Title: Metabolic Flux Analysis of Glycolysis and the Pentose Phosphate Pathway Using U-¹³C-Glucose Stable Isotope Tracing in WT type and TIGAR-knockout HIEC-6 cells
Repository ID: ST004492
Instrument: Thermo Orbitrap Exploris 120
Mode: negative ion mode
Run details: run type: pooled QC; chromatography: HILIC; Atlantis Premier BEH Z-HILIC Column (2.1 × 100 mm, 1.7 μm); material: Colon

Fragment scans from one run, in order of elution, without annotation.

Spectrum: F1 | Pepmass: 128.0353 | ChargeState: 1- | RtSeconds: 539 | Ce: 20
104.0964,4
108.4186,4
128.0353,100

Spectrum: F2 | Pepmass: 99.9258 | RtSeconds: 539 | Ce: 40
64.8296,2
70.5626,2
99.9259,100

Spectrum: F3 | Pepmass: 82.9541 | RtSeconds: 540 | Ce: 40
57.6508,4
82.9541,100

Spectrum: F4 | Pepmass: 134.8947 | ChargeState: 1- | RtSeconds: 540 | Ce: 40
66.0099,1
99.9259,4
134.8948,100

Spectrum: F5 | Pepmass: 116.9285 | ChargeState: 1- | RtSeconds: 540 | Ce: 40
90.0098,15
100.9260,100

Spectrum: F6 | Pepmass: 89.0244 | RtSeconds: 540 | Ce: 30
61.4076,7
76.5084,8
89.0244,100

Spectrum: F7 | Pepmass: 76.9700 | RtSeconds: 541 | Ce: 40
66.5258,10
76.9701,100

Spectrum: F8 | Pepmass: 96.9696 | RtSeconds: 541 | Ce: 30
78.9590,100
96.9698,51

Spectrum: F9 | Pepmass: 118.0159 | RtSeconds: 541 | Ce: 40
90.0099,16
100.9259,100
118.0159,39

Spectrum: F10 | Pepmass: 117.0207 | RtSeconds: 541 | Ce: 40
99.9258,100
117.0206,10

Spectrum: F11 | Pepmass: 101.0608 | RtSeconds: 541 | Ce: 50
65.9386,3
101.0609,100

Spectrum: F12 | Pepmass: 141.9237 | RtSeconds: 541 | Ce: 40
54.9464,2
59.0138,16
60.0172,18
90.0009,2
99.9259,39
135.9825,2
141.9237,100

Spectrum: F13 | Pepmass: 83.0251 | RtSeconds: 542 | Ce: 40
58.9695,6
68.0014,7
83.0252,100

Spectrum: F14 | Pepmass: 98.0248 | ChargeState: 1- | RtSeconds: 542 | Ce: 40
51.2476,5
65.5451,7
89.9627,6
98.0248,100

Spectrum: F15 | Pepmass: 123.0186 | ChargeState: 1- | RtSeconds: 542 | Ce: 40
62.0164,12
66.9425,12
123.0194,100

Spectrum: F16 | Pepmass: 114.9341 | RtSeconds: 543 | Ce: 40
84.9388,2
97.9314,22
99.9258,3
114.9341,100

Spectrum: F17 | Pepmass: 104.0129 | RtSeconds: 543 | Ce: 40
65.0651,5
70.7163,4
104.0129,100

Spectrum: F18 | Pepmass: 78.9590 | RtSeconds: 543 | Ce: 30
50.8135,11
51.6389,13
78.9591,100

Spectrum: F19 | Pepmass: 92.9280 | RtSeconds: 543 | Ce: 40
65.0145,100
66.0098,65
92.9279,61

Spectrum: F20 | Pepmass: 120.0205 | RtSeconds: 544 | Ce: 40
61.9884,51
66.0098,15
93.0207,100

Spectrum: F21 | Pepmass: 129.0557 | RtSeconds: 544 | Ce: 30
53.5182,45
59.8743,39
65.4969,37
94.8120,52
129.0560,100

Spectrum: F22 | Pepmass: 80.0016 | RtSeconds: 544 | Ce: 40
60.1150,2
80.0016,100

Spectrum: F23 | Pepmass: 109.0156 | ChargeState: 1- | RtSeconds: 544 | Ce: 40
63.4156,5
66.0101,8
109.0157,100

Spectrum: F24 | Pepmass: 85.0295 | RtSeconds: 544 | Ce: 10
51.9731,10
57.9935,9
85.0295,100

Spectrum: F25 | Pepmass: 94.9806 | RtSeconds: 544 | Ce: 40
76.9700,100
94.9806,64

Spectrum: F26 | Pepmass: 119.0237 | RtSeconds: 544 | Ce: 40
60.9753,7
61.9885,25
64.0177,6
66.0098,83
69.0637,6
76.9701,100
92.0132,16
92.0250,8
93.0209,22
94.9809,18
101.0068,8
101.9237,96

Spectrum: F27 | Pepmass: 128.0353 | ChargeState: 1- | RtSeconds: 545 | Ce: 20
75.8587,6
80.1103,5
87.6189,5
90.8798,5
103.2388,6
128.0353,100

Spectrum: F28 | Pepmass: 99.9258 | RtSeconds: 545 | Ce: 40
57.6783,2
95.8816,2
99.9258,100

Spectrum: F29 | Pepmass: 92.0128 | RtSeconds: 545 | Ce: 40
65.0147,85
66.0099,100
78.0944,24

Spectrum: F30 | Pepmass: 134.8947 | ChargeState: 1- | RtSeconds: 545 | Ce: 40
66.0098,1
99.9259,4
134.8948,100

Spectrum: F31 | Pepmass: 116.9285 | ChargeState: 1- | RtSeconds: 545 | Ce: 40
90.0099,14
100.9259,100

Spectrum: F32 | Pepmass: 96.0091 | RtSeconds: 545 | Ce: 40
53.9133,10
77.9697,25
96.0093,100

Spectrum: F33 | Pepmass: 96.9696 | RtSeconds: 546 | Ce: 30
71.0883,11
78.9592,100
78.9663,19
96.9697,59

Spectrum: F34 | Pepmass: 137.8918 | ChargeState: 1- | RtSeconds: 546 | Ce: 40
98.8993,2
100.9258,2
108.0213,4
137.8917,100

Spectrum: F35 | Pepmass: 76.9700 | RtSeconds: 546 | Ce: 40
76.9701,100

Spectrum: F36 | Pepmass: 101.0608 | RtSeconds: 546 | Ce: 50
100.9259,15
100.9335,8
100.9462,44
101.0608,100

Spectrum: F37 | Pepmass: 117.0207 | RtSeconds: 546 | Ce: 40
99.9258,100
117.0209,8

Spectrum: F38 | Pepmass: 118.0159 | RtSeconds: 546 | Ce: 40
90.0098,16
100.9260,100
118.0160,42

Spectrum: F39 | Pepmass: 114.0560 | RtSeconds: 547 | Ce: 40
97.9313,100
114.0558,81

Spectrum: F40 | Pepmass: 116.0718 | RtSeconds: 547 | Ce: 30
99.9259,100
116.0721,27

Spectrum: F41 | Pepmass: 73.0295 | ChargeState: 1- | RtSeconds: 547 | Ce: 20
63.4282,100

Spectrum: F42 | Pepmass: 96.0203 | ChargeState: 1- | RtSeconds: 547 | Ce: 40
77.9699,5
87.9588,2
96.0206,100

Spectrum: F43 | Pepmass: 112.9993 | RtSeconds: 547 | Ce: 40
68.9958,100
112.9993,38

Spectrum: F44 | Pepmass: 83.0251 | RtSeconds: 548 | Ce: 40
66.0760,7
68.0016,7
83.0251,100

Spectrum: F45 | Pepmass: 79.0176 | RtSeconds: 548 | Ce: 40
54.6575,9
79.0176,100

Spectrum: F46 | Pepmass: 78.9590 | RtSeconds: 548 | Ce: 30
56.7980,13
78.9592,100

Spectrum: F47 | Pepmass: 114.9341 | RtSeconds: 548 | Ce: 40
84.9388,2
97.9314,21
99.9258,3
114.9342,100

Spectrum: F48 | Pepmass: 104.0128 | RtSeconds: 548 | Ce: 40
69.7913,5
104.0129,100

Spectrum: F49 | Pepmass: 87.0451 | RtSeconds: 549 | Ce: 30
50.5361,14
65.4660,13
80.5322,14
87.0451,100

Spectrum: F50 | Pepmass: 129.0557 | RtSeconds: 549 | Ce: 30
56.7704,50
129.0564,100

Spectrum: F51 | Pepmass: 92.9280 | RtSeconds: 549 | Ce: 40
56.9004,6
65.0145,100
66.0097,64
92.9280,68

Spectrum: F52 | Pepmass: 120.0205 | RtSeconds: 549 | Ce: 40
61.9883,57
66.0097,16
93.0206,100

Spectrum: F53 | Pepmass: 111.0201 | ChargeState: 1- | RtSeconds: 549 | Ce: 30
57.6593,20
91.6393,21
92.6387,20
106.6436,19
111.0200,100

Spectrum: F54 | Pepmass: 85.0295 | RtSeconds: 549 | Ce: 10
57.9934,11
85.0297,100

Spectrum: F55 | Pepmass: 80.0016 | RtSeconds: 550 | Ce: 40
54.2327,2
78.3699,2
80.0016,100

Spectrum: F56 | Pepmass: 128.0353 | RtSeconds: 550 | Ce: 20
55.2078,5
128.0355,100

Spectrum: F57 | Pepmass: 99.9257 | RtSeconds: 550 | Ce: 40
58.6987,2
73.6855,2
76.1339,3
80.2273,2
88.2725,2
99.9258,100

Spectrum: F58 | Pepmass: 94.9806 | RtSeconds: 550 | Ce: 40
76.9700,100
94.9807,70

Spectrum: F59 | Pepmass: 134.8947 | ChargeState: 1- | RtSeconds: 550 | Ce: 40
66.0099,1
99.9258,5
134.8947,100

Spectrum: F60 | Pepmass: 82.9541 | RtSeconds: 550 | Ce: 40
82.9541,100
83.0125,15
83.0252,88
